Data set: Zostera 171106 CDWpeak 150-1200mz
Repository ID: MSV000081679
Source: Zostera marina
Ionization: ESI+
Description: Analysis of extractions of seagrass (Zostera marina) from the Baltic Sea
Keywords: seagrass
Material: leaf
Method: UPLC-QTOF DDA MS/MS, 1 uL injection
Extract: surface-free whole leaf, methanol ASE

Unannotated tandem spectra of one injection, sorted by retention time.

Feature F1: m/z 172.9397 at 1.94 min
m/z I(rel)
149.9860 1.07
153.9550 1.17
153.9699 1.02
154.9671 20.00
154.9804 2.58
154.9884 2.67
154.9975 2.60
155.9625 1.28
155.9791 2.91
156.0051 2.40
156.9226 5.56
156.9696 10.97
156.9810 2.02
157.9660 1.38
157.9744 1.48
158.0023 100.00
158.9594 46.14
158.9939 1.43
159.0049 4.54
161.8647 1.23

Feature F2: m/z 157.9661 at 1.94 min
m/z I(rel)
153.0287 100.00
155.8990 74.98

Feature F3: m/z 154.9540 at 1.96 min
m/z I(rel)
153.9531 5.13
153.9631 10.70
153.9987 37.89
154.0521 4.90
154.9610 8.47
154.9829 30.30
154.9905 100.00
155.0867 10.11
155.0922 4.24
155.1082 6.46
155.1508 5.35

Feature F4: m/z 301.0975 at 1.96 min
m/z I(rel)
159.8581 10.51
171.8755 16.74
172.1039 10.51
172.8667 29.59
182.9275 10.51
213.0237 13.24
215.8577 21.62
215.8693 32.05
216.9000 12.84
217.8631 53.70
219.9104 14.01
235.8728 31.14
243.0014 15.18
243.8963 18.69
244.8642 28.80
258.8697 23.38
258.8840 100.00
260.8623 15.57
261.2440 11.29
261.9140 27.25
262.8528 39.10
262.8656 23.05
263.8608 68.91
267.9002 19.08
282.0604 13.47
283.0527 21.80
285.1058 17.51
285.1729 11.68

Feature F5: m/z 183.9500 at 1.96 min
m/z I(rel)
153.0070 39.23
153.9548 31.68
154.0604 34.71
156.9764 55.83
159.9703 100.00
159.9792 73.97
165.0403 73.97
165.9146 33.20
166.9596 57.35
167.0012 61.89
167.9517 55.83
167.9753 34.71
168.0444 37.72
169.0461 31.68
169.1143 40.75
178.9874 40.75
180.9935 33.20

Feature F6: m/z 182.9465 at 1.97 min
m/z I(rel)
153.9607 31.47
158.9663 26.96
163.9707 37.08
164.9436 44.93
165.0499 41.58
165.2026 47.19
166.0389 30.33
166.9534 50.57
166.9759 53.92
167.0089 51.66
167.0153 55.61
168.0470 100.00
169.0022 26.96
169.9368 26.96
178.9850 29.21
178.9972 28.09
182.9470 41.58

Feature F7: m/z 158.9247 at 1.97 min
m/z I(rel)
155.8886 100.00

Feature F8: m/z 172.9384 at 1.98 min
m/z I(rel)
153.9492 2.24
153.9826 1.19
154.0059 1.19
154.0326 1.00
154.9609 7.56
154.9727 3.74
154.9844 2.89
154.9933 1.55
155.9803 3.29
156.9225 2.67
156.9521 1.00
156.9660 4.17
156.9769 1.76
158.0021 100.00
158.0959 1.05
158.9583 40.97
158.9675 10.73

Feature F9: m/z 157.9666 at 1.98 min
m/z I(rel)
154.1997 100.00

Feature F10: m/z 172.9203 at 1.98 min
m/z I(rel)
153.9525 1.83
154.9667 8.69
154.9820 2.71
154.9909 1.79
155.9657 2.06
155.9758 6.42
156.9154 2.23
156.9259 2.13
156.9700 2.90
156.9791 1.13
157.0213 3.33
158.0027 100.00
158.0918 1.22
158.9585 39.72
159.0047 1.03
159.0177 1.55
159.1056 2.34
161.0689 1.59

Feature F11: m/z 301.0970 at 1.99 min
m/z I(rel)
172.8583 6.49
172.8653 6.00
173.8773 8.52
174.1721 4.97
189.1638 4.22
189.9602 4.37
216.8569 7.08
216.8673 5.42
217.8598 100.00
218.8646 6.63
220.8620 8.52
220.8715 4.67
235.8805 16.07
244.8706 6.93
250.8005 5.87
258.8786 8.17
258.8889 25.06
259.8693 5.42
261.9098 5.81
262.8549 26.51
262.9740 5.72
262.9933 5.87
263.8603 17.02
267.9015 6.78
268.9983 8.85
269.0112 8.18
283.0438 20.41
283.0625 6.17

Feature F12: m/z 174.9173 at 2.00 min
m/z I(rel)
150.0295 1.15
155.0056 1.07
155.9664 2.12
155.9745 1.66
156.9081 1.53
156.9187 1.24
156.9270 2.64
156.9735 3.29
158.0025 100.00
158.9600 87.50
159.0084 7.93
159.9610 4.14
160.0075 1.66
160.0137 1.19
160.0564 1.02

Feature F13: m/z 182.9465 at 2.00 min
m/z I(rel)
154.1331 32.20
159.9664 33.89
165.0540 59.37
166.9498 32.13
166.9640 30.29
167.0146 100.00
167.1539 23.72
178.0697 25.43

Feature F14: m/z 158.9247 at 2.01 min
m/z I(rel)
155.0535 100.00

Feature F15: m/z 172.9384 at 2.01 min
m/z I(rel)
153.8475 1.48
153.9755 2.29
154.0071 1.05
154.9569 2.29
154.9646 3.02
154.9757 1.10
154.9851 3.23
154.9941 2.11
155.0025 1.72
155.0939 1.01
155.9684 5.98
155.9830 1.68
156.0750 1.20
156.9211 1.05
156.9695 7.26
158.0021 100.00
158.9604 53.27
159.0086 3.59
159.0202 1.20
170.8372 1.48

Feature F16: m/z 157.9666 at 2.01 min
m/z I(rel)
156.9641 3.81
157.0474 33.28
157.0845 3.87
157.1012 3.70
157.1108 2.52
158.0025 100.00
158.0380 1.21
158.0465 1.14
158.0568 1.14
158.0955 69.92
158.1526 3.43

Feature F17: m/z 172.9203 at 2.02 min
m/z I(rel)
153.9499 2.15
153.9635 2.39
154.9670 11.04
154.9942 2.07
155.9688 6.05
155.9781 4.00
155.9901 1.06
156.0326 1.02
156.9609 1.76
156.9739 6.38
158.0016 100.00
158.9617 45.56
159.0103 1.49

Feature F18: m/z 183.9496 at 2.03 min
m/z I(rel)
152.9738 51.35
154.9759 51.35
156.9812 68.46
160.8478 91.96
165.0429 87.70
166.9586 100.00
166.9654 52.42
166.9883 47.05
167.0200 79.16
167.1455 44.91
168.0502 49.22
169.9772 77.03
170.0412 51.35
171.1312 57.75
172.9860 47.05
178.9816 44.91
178.9947 94.10

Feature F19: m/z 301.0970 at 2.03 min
m/z I(rel)
171.8820 10.73
172.8616 8.30
173.8780 19.23
174.8745 12.76
215.8654 23.23
216.8671 6.48
217.8584 100.00
217.8715 23.67
218.8678 6.08
219.8728 6.48
219.9502 9.11
220.8625 9.11
221.2033 6.48
222.8607 9.31
230.0049 6.08
235.8660 5.67
242.9852 5.47
244.8647 8.71
258.8919 70.49
261.8368 11.13
261.9947 13.36
262.8500 10.79
262.8598 36.54
263.8671 67.42
268.9781 6.48
282.0540 14.37
285.1675 18.02
301.0967 15.77

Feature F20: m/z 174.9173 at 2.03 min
m/z I(rel)
154.9076 2.32
155.9703 4.38
156.9248 3.51
156.9592 1.47
156.9727 1.18
157.9591 1.28
158.0024 100.00
158.9603 90.82
158.9998 5.81
159.0085 1.18
159.0237 2.98
159.0309 1.10
159.1043 1.09
159.1145 1.90
159.9385 1.42
159.9665 6.54
169.1455 1.18

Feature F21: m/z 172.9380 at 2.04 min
m/z I(rel)
153.9557 1.04
153.9656 1.82
153.9781 1.60
154.9017 1.08
154.9669 7.41
155.9700 4.47
156.0089 1.39
156.1013 1.30
156.9203 2.34
156.9296 1.78
156.9680 2.75
156.9767 2.30
157.9706 1.08
157.9766 1.96
158.0027 100.00
158.9606 52.29
158.9959 1.56
159.0274 6.11
159.0963 2.12
170.8455 1.21

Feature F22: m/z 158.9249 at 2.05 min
m/z I(rel)
156.0046 100.00

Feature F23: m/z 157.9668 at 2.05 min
m/z I(rel)
155.0676 94.73
155.9620 100.00
157.9660 100.00

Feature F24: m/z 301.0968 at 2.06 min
m/z I(rel)
172.8637 13.91
172.8699 6.60
173.8685 15.84
180.0358 18.35
184.0290 14.58
203.1340 10.81
216.8644 6.53
217.0025 18.43
217.8589 100.00
217.8697 30.12
218.8650 13.32
220.8617 8.54
233.0256 8.29
242.8899 10.06
245.0599 8.04
256.9001 7.54
258.8772 28.61
258.8864 16.11
258.8967 13.98
261.0151 10.30
261.8713 6.53
262.8593 24.69
263.0227 11.06
263.8630 59.09
268.9855 14.83
282.0504 10.06
283.0716 6.53
286.8691 7.03

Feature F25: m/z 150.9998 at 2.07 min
m/z I(rel)
150.0224 8.62
150.0482 22.08
150.0577 57.96
150.0896 7.24
150.1119 16.91
151.0359 100.00
151.0643 9.31
151.0819 7.24
151.1028 6.21

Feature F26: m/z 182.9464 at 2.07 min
m/z I(rel)
153.9768 22.33
159.9664 24.46
164.9071 32.97
165.0565 72.31
165.0679 26.59
166.0513 55.33
166.9415 28.72
167.0127 99.42
168.0339 44.67
168.9823 100.00
178.8562 32.97
178.9845 53.18

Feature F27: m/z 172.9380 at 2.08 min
m/z I(rel)
149.9682 3.47
152.0278 1.07
153.9677 1.27
154.0325 1.42
154.0579 1.46
154.9704 12.72
155.0254 1.85
155.1053 1.37
155.9726 4.24
155.9849 1.56
156.0277 1.12
156.9289 2.10
156.9647 1.85
157.0989 1.07
157.9755 1.12
158.0024 100.00
158.0637 1.07
158.1182 1.71
158.9611 38.72

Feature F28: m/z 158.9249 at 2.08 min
m/z I(rel)
157.0848 100.00

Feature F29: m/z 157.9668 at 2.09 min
m/z I(rel)
156.9670 1.17
156.9855 1.29
157.0085 1.58
157.0427 27.17
157.0521 29.44
157.0753 1.21
157.0839 7.70
157.0948 1.58
157.1022 5.11
157.1132 2.46
158.0027 100.00
158.0428 5.23
158.0502 5.03
158.0960 85.25
158.1501 3.08
158.1583 0.96

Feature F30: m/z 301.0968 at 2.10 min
m/z I(rel)
156.9875 7.75
170.9983 10.59
172.0055 10.07
178.1690 8.79
181.9662 8.79
184.8660 9.82
189.0307 8.01
215.8611 11.11
215.9016 8.52
217.8593 100.00
218.8696 15.24
219.9367 10.34
220.8640 28.17
221.9433 16.79
223.0435 9.04
226.8752 14.77
235.8724 11.62
244.8840 10.34
258.8719 10.00
258.8839 40.92
258.9804 8.79
259.8688 9.56
261.0561 8.52
262.8613 27.90
263.8542 20.85
267.0166 20.15
283.1067 17.30
283.9138 10.34

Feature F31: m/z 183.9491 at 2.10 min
m/z I(rel)
150.0036 13.90
154.0684 26.77
154.9700 12.88
155.9765 10.81
166.0543 11.85
166.8667 21.11
166.9620 24.20
167.0173 100.00
168.0332 25.24
168.0443 12.36
168.9485 10.81
168.9808 19.56
170.0501 13.90
170.0804 12.36
179.9957 33.99

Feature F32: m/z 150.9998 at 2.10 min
m/z I(rel)
150.0295 6.00
150.0403 5.69
150.0538 38.23
150.0766 26.54
150.1085 23.06
150.1222 6.95
151.0293 40.60
151.0356 100.00
151.0919 6.63
151.1167 19.58

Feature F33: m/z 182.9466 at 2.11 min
m/z I(rel)
150.9727 36.49
165.0371 19.04
165.0551 65.07
165.9221 58.70
167.0122 100.00
168.0169 17.46
168.0260 32.53
168.9622 36.49
168.9825 45.24
173.0598 17.46
176.1351 23.01
176.9986 18.25
180.9462 21.43
182.9476 44.42

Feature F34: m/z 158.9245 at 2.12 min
m/z I(rel)
151.0484 58.71
154.9763 100.00
156.0072 50.00

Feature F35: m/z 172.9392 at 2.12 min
m/z I(rel)
153.9441 1.32
154.9691 8.91
155.9754 3.28
155.9822 1.84
156.9223 3.79
156.9566 2.57
156.9670 4.44
157.9721 2.21
158.0021 100.00
158.9521 7.76
158.9606 36.84
159.0051 3.56
159.0150 1.36
159.0261 1.01
164.0608 1.99

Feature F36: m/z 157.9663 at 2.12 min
m/z I(rel)
156.9675 1.21
157.0019 1.15
157.0472 46.24
157.0837 3.68
157.0912 2.76
157.1079 3.45
158.0014 100.00
158.0390 1.15
158.0499 3.74
158.0964 67.77
158.1212 1.49
158.1443 1.03
158.1565 5.75

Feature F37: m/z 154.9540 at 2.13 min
m/z I(rel)
153.9387 3.70
153.9567 4.11
153.9844 3.70
153.9999 27.10
154.0166 4.72
154.9649 3.90
154.9900 100.00
155.0123 5.34
155.0700 4.52
155.0806 17.76
155.0907 22.69
155.1066 3.70
155.1202 4.11
155.1304 6.16
155.1552 4.93

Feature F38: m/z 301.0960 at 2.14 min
m/z I(rel)
155.0127 24.04
170.8562 9.35
171.8842 11.02
200.0073 9.68
205.0839 23.04
215.8643 26.38
217.8602 100.00
217.8774 21.85
218.8591 10.00
218.8687 35.37
218.8824 24.97
219.9444 16.77
220.8744 17.36
228.7810 10.01
244.9508 12.02
254.0679 11.02
258.8855 21.60
258.8996 28.16
259.8840 12.54
260.8569 12.35
262.2773 13.35
262.8578 57.09
262.9768 29.05
263.8624 70.80
263.8764 25.04
269.0038 16.02
275.2115 12.69
278.3300 22.03

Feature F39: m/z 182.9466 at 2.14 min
m/z I(rel)
151.0159 30.05
151.9635 19.49
162.0719 25.99
165.0452 56.85
165.0591 100.00
166.9660 50.37
167.0080 30.05
167.0178 46.17
167.9606 28.43
169.1153 29.24
176.9766 21.11
178.9930 35.74
180.0037 21.92

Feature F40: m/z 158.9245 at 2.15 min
m/z I(rel)
153.9768 100.00

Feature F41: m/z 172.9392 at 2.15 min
m/z I(rel)
153.9578 3.92
154.9654 9.72
154.9945 3.62
155.0871 1.15
155.9591 2.63
155.9708 8.21
156.9748 2.53
158.0018 100.00
158.9559 18.68
158.9640 20.68
159.0066 6.16
159.0198 2.35
163.0042 1.51

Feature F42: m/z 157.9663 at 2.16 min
m/z I(rel)
154.8503 70.34
155.0535 100.00

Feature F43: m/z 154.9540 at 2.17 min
m/z I(rel)
152.0413 100.00

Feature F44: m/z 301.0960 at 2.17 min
m/z I(rel)
172.0930 7.28
172.8660 10.91
174.8834 10.35
201.8641 7.00
216.8730 7.84
217.0478 6.72
217.8508 20.73
217.8628 100.00
218.8635 6.75
218.8703 14.75
219.9493 20.70
230.9440 11.75
256.1040 6.72
256.8906 30.49
258.8782 10.60
258.8860 36.63
259.0064 19.32
259.1319 7.56
259.2438 7.00
261.9053 17.90
262.8605 45.36
263.8708 45.69
263.8808 9.69
264.7127 6.72
273.1602 6.72
284.0412 25.75
285.1696 14.83
285.8895 9.79

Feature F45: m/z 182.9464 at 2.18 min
m/z I(rel)
152.9613 25.55
154.0644 19.27
156.0770 9.41
159.1546 10.76
159.9684 18.82
165.0413 17.02
165.0546 100.00
166.9725 10.76
167.0095 33.62
168.0070 10.31
168.0493 9.41
168.9852 14.79
169.0394 10.76
178.9886 25.32

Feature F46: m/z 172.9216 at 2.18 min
m/z I(rel)
152.0263 1.50
153.9519 3.49
154.0419 1.78
154.9548 2.74
154.9616 2.74
154.9711 2.53
154.9944 3.63
155.0056 1.57
155.0878 1.78
155.9579 1.49
155.9691 7.08
156.0198 1.91
156.9289 6.84
156.9718 1.85
157.9332 2.67
158.0027 100.00
158.1016 2.26
158.9596 33.86
159.0237 2.87
171.0354 1.64

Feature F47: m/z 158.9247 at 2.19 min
m/z I(rel)
154.0237 100.00

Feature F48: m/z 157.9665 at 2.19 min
m/z I(rel)
150.9591 100.00

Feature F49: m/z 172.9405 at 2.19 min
m/z I(rel)
151.9365 2.59
154.0363 4.18
154.9598 2.12
154.9911 4.83
155.9442 1.24
155.9688 6.54
155.9790 3.42
156.9583 4.22
156.9707 6.10
157.0102 1.24
158.0022 100.00
158.9601 31.05
159.0206 1.46
159.0278 1.24
159.0564 2.71
159.0828 1.24

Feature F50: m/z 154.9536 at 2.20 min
m/z I(rel)
153.9633 25.22
153.9929 5.22
154.0020 13.05
154.0528 6.38
154.0625 17.46
154.0856 5.80
154.9668 8.54
154.9760 28.12
154.9916 100.00
155.0574 5.22
155.0876 25.73
155.1165 11.02
155.1467 7.80
155.1546 6.96

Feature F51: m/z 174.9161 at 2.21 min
m/z I(rel)
152.0370 1.57
154.0342 6.39
155.9698 6.27
155.9825 1.39
156.0200 2.47
156.9690 7.06
158.0020 100.00
158.0482 2.17
158.9608 74.17
159.0056 7.03
159.0217 3.85
159.0816 1.69
159.0979 2.47
159.1124 1.87
159.9646 2.29
160.0662 2.53
160.9842 1.45
173.0102 1.87
173.1161 1.57
